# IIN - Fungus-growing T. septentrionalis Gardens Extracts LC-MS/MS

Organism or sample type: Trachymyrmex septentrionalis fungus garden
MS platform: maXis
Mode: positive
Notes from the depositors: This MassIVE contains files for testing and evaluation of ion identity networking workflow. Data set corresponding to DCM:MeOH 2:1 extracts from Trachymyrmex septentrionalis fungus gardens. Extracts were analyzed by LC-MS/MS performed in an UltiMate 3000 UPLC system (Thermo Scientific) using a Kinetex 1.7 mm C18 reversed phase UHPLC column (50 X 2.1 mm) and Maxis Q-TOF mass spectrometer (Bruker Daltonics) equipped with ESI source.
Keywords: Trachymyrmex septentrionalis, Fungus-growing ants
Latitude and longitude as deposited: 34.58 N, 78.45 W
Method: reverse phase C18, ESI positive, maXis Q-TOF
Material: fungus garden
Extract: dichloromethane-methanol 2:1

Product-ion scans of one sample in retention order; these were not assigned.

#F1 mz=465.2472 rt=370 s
	105.0675 / 14
	132.0404 / 9
	143.0872 / 8
	166.1314 / 4
	184.1124 / 7
	200.0888 / 6
	204.0915 / 7
	211.0987 / 5
	222.0429 / 6
	244.1211 / 7
	258.2287 / 4
	274.9008 / 6
	275.9994 / 5
	289.2025 / 6
	306.2820 / 6
	315.1926 / 5
	327.2905 / 5
	328.2723 / 5
	395.0965 / 7
	399.1008 / 5
	401.1625 / 7
	403.0660 / 4
	405.1619 / 5
	417.0882 / 8
	419.1745 / 8
	438.1826 / 5
	447.0986 / 5
	465.2479 / 100

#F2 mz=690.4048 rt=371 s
	128.9583 / 2
	146.0962 / 2
	329.2005 / 2
	354.1537 / 2
	354.1914 / 2
	369.1696 / 3
	371.1628 / 4
	403.1626 / 2
	414.2509 / 3
	425.2006 / 2
	427.2166 / 6
	478.2564 / 10
	479.2531 / 3
	531.3165 / 4
	560.3079 / 2
	576.3358 / 4
	576.5859 / 2
	577.3200 / 25
	578.3249 / 14
	579.3241 / 3
	629.3702 / 3
	646.3785 / 4
	654.3387 / 2
	672.3990 / 5
	673.3943 / 4
	676.3751 / 2
	688.3209 / 2
	690.4068 / 100

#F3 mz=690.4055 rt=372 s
	115.0534 / 3
	116.0732 / 3
	171.0788 / 4
	235.1115 / 3
	247.1142 / 3
	320.2498 / 4
	339.1592 / 4
	340.1872 / 7
	341.0545 / 3
	349.1797 / 3
	353.2657 / 3
	397.3145 / 3
	405.1674 / 3
	408.7352 / 3
	478.2534 / 12
	479.2626 / 3
	480.2656 / 3
	490.2684 / 3
	532.3200 / 4
	540.0208 / 3
	559.3328 / 3
	577.3222 / 34
	578.3198 / 7
	603.4003 / 3
	628.3776 / 5
	649.2436 / 4
	653.3752 / 3
	690.4062 / 100

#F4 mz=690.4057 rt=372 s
	113.1308 / 6
	118.0758 / 5
	134.0600 / 6
	163.1545 / 6
	173.1346 / 5
	190.1329 / 6
	245.7457 / 6
	250.1089 / 5
	311.1336 / 5
	319.2164 / 6
	328.1904 / 6
	330.0641 / 5
	343.1877 / 8
	348.2738 / 6
	360.1443 / 7
	478.2609 / 5
	523.7844 / 5
	559.3154 / 12
	571.6396 / 6
	577.3238 / 14
	578.3312 / 6
	583.1932 / 8
	628.3716 / 8
	629.5059 / 5
	670.2159 / 5
	688.4528 / 6
	688.6042 / 8
	690.4064 / 100

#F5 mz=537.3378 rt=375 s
	119.0478 / 4
	148.0180 / 6
	149.1368 / 5
	170.0881 / 5
	171.0631 / 9
	179.0244 / 5
	190.1223 / 4
	203.0811 / 4
	218.1615 / 4
	225.0072 / 5
	226.1588 / 5
	229.0775 / 5
	245.0988 / 4
	252.9371 / 4
	285.0573 / 5
	289.1268 / 4
	301.0399 / 4
	303.0816 / 4
	329.0678 / 6
	333.0095 / 4
	353.1244 / 6
	371.1625 / 5
	379.1556 / 6
	418.2533 / 4
	456.2367 / 4
	480.2831 / 5
	520.2710 / 4
	537.3354 / 100

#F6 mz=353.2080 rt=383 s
	101.0427 / 10
	112.1086 / 5
	118.0741 / 6
	121.0275 / 12
	127.0726 / 6
	157.0953 / 5
	199.0987 / 8
	204.1338 / 7
	212.1666 / 4
	225.1962 / 7
	229.0995 / 5
	233.0961 / 5
	252.2945 / 4
	257.1404 / 9
	269.0767 / 6
	269.1714 / 5
	275.1860 / 5
	278.1267 / 6
	291.2108 / 5
	294.1781 / 6
	305.0793 / 5
	306.1067 / 5
	313.1738 / 7
	320.1280 / 5
	336.1479 / 7
	338.1759 / 8
	350.3612 / 6
	353.2097 / 100

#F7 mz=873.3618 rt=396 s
	404.1864 / 11
	405.1942 / 3
	406.1867 / 2
	448.1770 / 100
	449.1805 / 19
	450.1775 / 8

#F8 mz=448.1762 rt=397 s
	124.0803 / 4
	133.9859 / 3
	140.0748 / 5
	147.1167 / 3
	155.0185 / 5
	157.0972 / 7
	163.1517 / 3
	164.0058 / 3
	174.1120 / 3
	181.1208 / 3
	183.1106 / 3
	191.1422 / 3
	199.0944 / 3
	212.0685 / 3
	229.1087 / 2
	232.0458 / 6
	236.1174 / 3
	259.2046 / 3
	297.1629 / 3
	304.1262 / 5
	314.2501 / 3
	328.1388 / 3
	383.1612 / 3
	404.1873 / 61
	405.1933 / 22
	406.1865 / 9
	446.3246 / 3
	448.1758 / 100

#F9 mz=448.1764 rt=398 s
	95.0073 / 1
	105.0678 / 1
	117.0698 / 2
	149.1100 / 1
	155.0085 / 2
	163.0210 / 1
	173.1315 / 4
	179.0184 / 2
	181.0134 / 1
	193.0997 / 2
	227.1487 / 1
	230.0557 / 1
	232.0395 / 5
	233.0456 / 3
	277.0889 / 1
	297.1385 / 1
	318.1421 / 1
	333.1341 / 2
	365.0575 / 2
	389.1469 / 1
	400.2241 / 1
	403.3160 / 1
	404.1012 / 2
	404.1886 / 69
	405.1910 / 21
	406.1883 / 3
	445.2402 / 1
	448.1757 / 100

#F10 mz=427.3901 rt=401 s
	95.0660 / 11
	100.0377 / 20
	105.0696 / 15
	118.8579 / 11
	119.0586 / 31
	129.1017 / 12
	130.0637 / 18
	130.0855 / 76
	147.1182 / 29
	155.0177 / 100
	156.0207 / 17
	157.0090 / 18
	210.0587 / 11
	215.0871 / 12
	218.1102 / 13
	233.0982 / 16
	234.1255 / 13
	250.0783 / 12
	251.1052 / 12
	259.0782 / 18
	266.0177 / 11
	272.0583 / 22
	325.2617 / 13
	357.1739 / 20
	375.1942 / 11
	400.1004 / 13
	412.3868 / 11
	427.3854 / 42

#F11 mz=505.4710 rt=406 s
	176.1494 / 14
	180.0926 / 23
	197.0135 / 12
	198.1165 / 15
	200.0080 / 13
	203.1486 / 14
	215.1803 / 13
	223.1587 / 21
	242.2500 / 19
	244.1571 / 15
	252.0900 / 20
	258.0891 / 13
	263.8581 / 13
	264.2271 / 100
	286.0875 / 15
	290.1573 / 16
	337.2102 / 21
	344.1185 / 16
	358.1292 / 18
	372.0097 / 20
	373.1228 / 12
	406.1760 / 13
	409.1031 / 15
	410.1348 / 16
	435.1216 / 13
	446.2864 / 16
	447.2731 / 12
	502.4415 / 13

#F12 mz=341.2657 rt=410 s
	107.0471 / 4
	121.0676 / 3
	145.0695 / 3
	175.1176 / 3
	176.1373 / 2
	181.0998 / 2
	186.0478 / 3
	191.1132 / 4
	191.1441 / 100
	192.1459 / 11
	192.1666 / 4
	194.0733 / 3
	195.0803 / 3
	197.1361 / 3
	211.1466 / 4
	216.1340 / 2
	218.1598 / 4
	225.1313 / 3
	254.0241 / 3
	265.1568 / 9
	266.1654 / 3
	285.1298 / 3
	306.1984 / 3
	324.3146 / 3
	325.2156 / 7
	326.1471 / 2
	326.2145 / 4
	341.2656 / 23

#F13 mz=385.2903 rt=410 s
	117.0772 / 5
	118.0294 / 10
	120.0553 / 5
	122.0436 / 6
	137.1300 / 7
	146.0844 / 7
	147.0776 / 5
	148.0509 / 10
	167.0799 / 6
	196.1026 / 4
	210.1060 / 5
	211.1422 / 9
	213.1549 / 8
	236.0446 / 8
	242.8706 / 6
	243.1779 / 6
	249.1053 / 5
	257.1252 / 6
	257.2306 / 5
	259.1451 / 8
	265.1625 / 5
	275.1295 / 6
	285.0658 / 5
	325.3311 / 5
	336.2097 / 6
	357.2224 / 6
	382.3342 / 10
	385.2922 / 100

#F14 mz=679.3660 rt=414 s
	111.0459 / 2
	145.1033 / 2
	154.0749 / 2
	174.0719 / 2
	264.1194 / 2
	280.1337 / 2
	283.2566 / 2
	289.1680 / 2
	315.1957 / 3
	337.2057 / 2
	338.1535 / 2
	345.1753 / 2
	357.1762 / 2
	376.2473 / 22
	377.2487 / 11
	378.2583 / 5
	379.2701 / 2
	402.3143 / 2
	419.2128 / 2
	515.3286 / 2
	524.7885 / 3
	556.3257 / 2
	560.3285 / 5
	619.3339 / 3
	640.3534 / 2
	640.4478 / 4
	677.4813 / 3
	679.3674 / 100

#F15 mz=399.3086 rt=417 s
	95.0854 / 6
	123.0454 / 11
	128.0266 / 6
	135.0164 / 7
	136.1136 / 5
	138.1345 / 5
	161.0989 / 6
	166.0898 / 6
	169.1016 / 6
	171.1158 / 6
	185.0715 / 7
	186.9580 / 5
	200.1215 / 5
	201.1190 / 6
	212.1476 / 5
	216.0939 / 5
	231.1183 / 6
	251.1827 / 6
	255.2178 / 6
	259.1069 / 8
	265.2555 / 6
	281.1858 / 5
	284.2495 / 5
	299.2770 / 6
	311.1335 / 5
	352.2059 / 8
	396.3573 / 7
	399.3097 / 100

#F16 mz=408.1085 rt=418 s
	104.0652 / 2
	105.0735 / 1
	117.0723 / 2
	125.0525 / 1
	138.0671 / 3
	151.0763 / 100
	151.1352 / 2
	152.0781 / 12
	164.0837 / 1
	165.0974 / 1
	165.9758 / 1
	167.9926 / 6
	178.0791 / 2
	179.0875 / 2
	183.0822 / 2
	195.0479 / 1
	209.0909 / 3
	210.0989 / 2
	211.1150 / 3
	226.1006 / 2
	227.1070 / 5
	228.1127 / 2
	240.1273 / 3
	241.1230 / 21
	242.1304 / 38
	243.1332 / 7
	284.0743 / 4
	408.1091 / 44

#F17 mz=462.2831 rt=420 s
	115.0534 / 27
	117.0672 / 24
	123.1164 / 16
	129.0698 / 12
	155.0750 / 14
	164.1147 / 13
	167.9936 / 88
	168.9960 / 15
	207.1169 / 12
	215.0852 / 11
	216.0958 / 11
	229.1003 / 37
	230.1136 / 11
	231.0934 / 23
	266.1020 / 15
	308.2373 / 14
	309.1935 / 14
	319.1704 / 11
	329.1217 / 15
	342.2491 / 32
	345.1649 / 24
	351.1490 / 12
	362.8425 / 17
	383.1847 / 12
	402.2593 / 40
	403.2638 / 31
	446.2204 / 18
	462.2809 / 100

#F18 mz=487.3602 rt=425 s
	105.0726 / 12
	133.1024 / 11
	133.1199 / 5
	142.0787 / 5
	150.0998 / 6
	155.0221 / 4
	165.0935 / 5
	167.9956 / 12
	174.1308 / 5
	182.9815 / 4
	183.1145 / 6
	187.1482 / 4
	192.1451 / 6
	197.0612 / 5
	197.1336 / 6
	208.0848 / 5
	215.0550 / 6
	241.0341 / 4
	269.2221 / 5
	316.3306 / 5
	317.1698 / 6
	341.1794 / 4
	384.1897 / 5
	409.2316 / 4
	447.2879 / 5
	470.2199 / 5
	472.1149 / 5
	487.3623 / 100

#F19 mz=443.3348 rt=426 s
	105.0755 / 5
	119.0821 / 5
	120.0703 / 9
	121.0940 / 6
	123.1161 / 7
	157.1017 / 9
	159.0768 / 5
	185.0856 / 8
	189.1584 / 6
	191.1082 / 9
	209.9803 / 5
	216.1774 / 6
	278.0038 / 10
	303.1761 / 6
	311.2025 / 6
	315.1086 / 5
	316.1090 / 6
	322.1297 / 5
	336.2551 / 9
	342.0226 / 7
	345.1366 / 5
	345.1852 / 6
	347.1382 / 8
	347.1969 / 5
	360.0779 / 11
	384.3944 / 8
	395.2110 / 10
	443.3338 / 100

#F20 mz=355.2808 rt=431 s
	99.0571 / 11
	103.0409 / 10
	105.0376 / 9
	112.0622 / 11
	133.0697 / 10
	150.1061 / 9
	157.1001 / 9
	159.1262 / 12
	159.1523 / 7
	159.9862 / 10
	181.0955 / 8
	193.0659 / 8
	193.1045 / 7
	207.0867 / 8
	220.1233 / 11
	241.2467 / 6
	256.2638 / 20
	257.2312 / 10
	281.1582 / 8
	284.0464 / 9
	297.9179 / 7
	301.0617 / 9
	301.1717 / 7
	303.1751 / 7
	304.1911 / 6
	322.1358 / 7
	326.1483 / 6
	355.2841 / 100

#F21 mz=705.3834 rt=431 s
	115.0764 / 27
	120.9667 / 10
	145.1052 / 12
	204.0980 / 10
	215.0832 / 9
	286.1118 / 12
	311.2095 / 15
	311.2574 / 18
	312.2920 / 10
	327.1882 / 10
	369.6541 / 12
	386.1683 / 12
	400.3173 / 16
	401.3262 / 12
	415.1659 / 9
	437.2149 / 10
	448.1775 / 12
	453.1953 / 9
	468.2517 / 13
	509.2018 / 10
	517.3738 / 9
	527.3137 / 11
	548.3031 / 10
	625.2851 / 11
	645.3712 / 10
	651.3269 / 9
	669.4440 / 11
	705.3729 / 100

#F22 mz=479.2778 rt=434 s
	117.0708 / 100
	119.0479 / 30
	133.0727 / 19
	133.0949 / 19
	147.0441 / 63
	175.0426 / 22
	205.0949 / 21
	219.2386 / 19
	222.1386 / 19
	227.0497 / 24
	227.0838 / 21
	231.1171 / 56
	245.0982 / 46
	246.1026 / 25
	247.1152 / 20
	255.0813 / 16
	264.1083 / 18
	320.1521 / 17
	342.1334 / 26
	343.1520 / 25
	344.2255 / 20
	355.2601 / 16
	361.3291 / 16
	372.1468 / 17
	386.2926 / 16
	446.7944 / 17
	477.2296 / 21
	477.3058 / 23

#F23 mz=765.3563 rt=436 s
	119.0777 / 1
	263.2586 / 1
	329.1508 / 1
	337.9408 / 1
	344.2135 / 1
	349.1538 / 1
	349.2126 / 1
	362.1867 / 2
	362.6939 / 1
	506.3729 / 1
	511.2860 / 1
	704.6124 / 1
	707.2242 / 1
	707.3143 / 3
	707.3973 / 100
	708.4014 / 37
	709.4012 / 11
	710.0365 / 1
	710.4065 / 1
	723.3531 / 1
	762.3649 / 2
	763.3441 / 1

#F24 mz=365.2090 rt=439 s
	103.0775 / 5
	117.0707 / 28
	131.0488 / 69
	132.0495 / 8
	133.1001 / 4
	137.1314 / 4
	139.0176 / 4
	141.0700 / 4
	163.1131 / 4
	179.0806 / 4
	192.0931 / 4
	197.1570 / 4
	205.1040 / 4
	206.1171 / 4
	222.1069 / 6
	229.0999 / 15
	231.0674 / 5
	231.0996 / 100
	232.1025 / 5
	233.1280 / 11
	234.1509 / 4
	241.1077 / 5
	246.1211 / 71
	247.1284 / 34
	276.1736 / 4
	305.1466 / 4
	309.1592 / 4
	363.3003 / 5

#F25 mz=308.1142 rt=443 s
	96.0861 / 3
	110.0584 / 3
	113.9763 / 3
	119.0871 / 4
	120.0728 / 4
	121.0978 / 3
	124.0274 / 3
	133.1168 / 4
	160.1218 / 3
	161.1361 / 3
	165.9802 / 3
	166.9863 / 21
	167.9955 / 100
	168.9975 / 6
	169.9931 / 6
	172.0829 / 4
	182.0659 / 3
	189.1618 / 4
	193.1202 / 4
	227.1861 / 3
	228.2364 / 4
	237.1898 / 4
	252.8736 / 4
	289.1054 / 4
	290.0963 / 5
	306.1974 / 4
	306.2263 / 3
	308.1146 / 40

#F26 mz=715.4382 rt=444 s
	152.1061 / 2
	157.0994 / 3
	159.0824 / 3
	183.1086 / 3
	211.1126 / 3
	229.1307 / 2
	289.2101 / 4
	302.0521 / 3
	316.2352 / 2
	318.1626 / 2
	353.1976 / 3
	359.2224 / 3
	397.1832 / 3
	413.2633 / 3
	415.2931 / 2
	448.1732 / 4
	448.2687 / 3
	467.2259 / 2
	517.1595 / 2
	577.3773 / 3
	583.9169 / 3
	592.3454 / 3
	632.2112 / 2
	632.3402 / 2
	657.4096 / 3
	660.5227 / 2
	712.4784 / 3
	715.4361 / 100

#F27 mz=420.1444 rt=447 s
	105.0687 / 9
	115.0296 / 9
	115.0565 / 11
	117.0706 / 10
	118.0844 / 13
	119.0868 / 100
	126.1124 / 15
	129.0745 / 11
	131.0880 / 11
	148.0215 / 11
	157.1038 / 13
	167.9917 / 20
	169.9872 / 10
	176.1158 / 9
	190.0864 / 9
	191.1574 / 12
	206.1082 / 9
	226.1604 / 10
	252.2805 / 10
	256.2485 / 10
	262.1265 / 9
	265.1912 / 10
	284.0547 / 76
	285.0518 / 10
	378.0801 / 10
	402.1352 / 9
	417.4263 / 9
	418.1885 / 12

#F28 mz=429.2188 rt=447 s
	105.0717 / 10
	107.0508 / 7
	111.0857 / 13
	117.0682 / 15
	119.0850 / 7
	125.0984 / 8
	161.1344 / 8
	165.0917 / 10
	179.1213 / 14
	185.1304 / 7
	188.1607 / 8
	191.1455 / 13
	194.0895 / 8
	205.1927 / 8
	207.0013 / 7
	219.0056 / 16
	223.0981 / 24
	224.0917 / 13
	225.0868 / 10
	231.2078 / 7
	247.0016 / 14
	300.1015 / 9
	301.0944 / 8
	303.0801 / 7
	311.2946 / 10
	322.2381 / 7
	413.2624 / 10
	429.2137 / 100

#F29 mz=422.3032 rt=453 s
	105.0688 / 61
	107.0849 / 49
	131.0844 / 41
	135.0442 / 49
	147.1006 / 49
	149.0246 / 47
	155.0694 / 47
	162.1332 / 42
	167.9921 / 90
	168.0271 / 62
	171.1371 / 56
	181.0938 / 46
	197.1325 / 41
	198.1843 / 62
	208.1056 / 48
	250.1270 / 58
	251.1453 / 51
	252.0974 / 43
	256.1803 / 54
	265.1632 / 68
	279.2212 / 41
	307.1875 / 74
	327.1772 / 100
	363.2488 / 56
	363.2751 / 40
	404.1490 / 73
	404.2890 / 99
	405.2707 / 60

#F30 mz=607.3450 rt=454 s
	119.0928 / 1
	143.0813 / 1
	157.1012 / 2
	161.1302 / 1
	167.0776 / 1
	182.1651 / 1
	187.0694 / 1
	187.1754 / 1
	224.0605 / 1
	228.1039 / 1
	231.1144 / 2
	257.0919 / 1
	265.1698 / 2
	303.1796 / 1
	306.2471 / 1
	353.1242 / 1
	379.1695 / 13
	393.2465 / 1
	397.1896 / 1
	398.1887 / 1
	429.3325 / 2
	435.1993 / 3
	436.1978 / 1
	549.3513 / 1
	549.3825 / 1
	604.3727 / 1
	605.8394 / 1
	607.3462 / 100
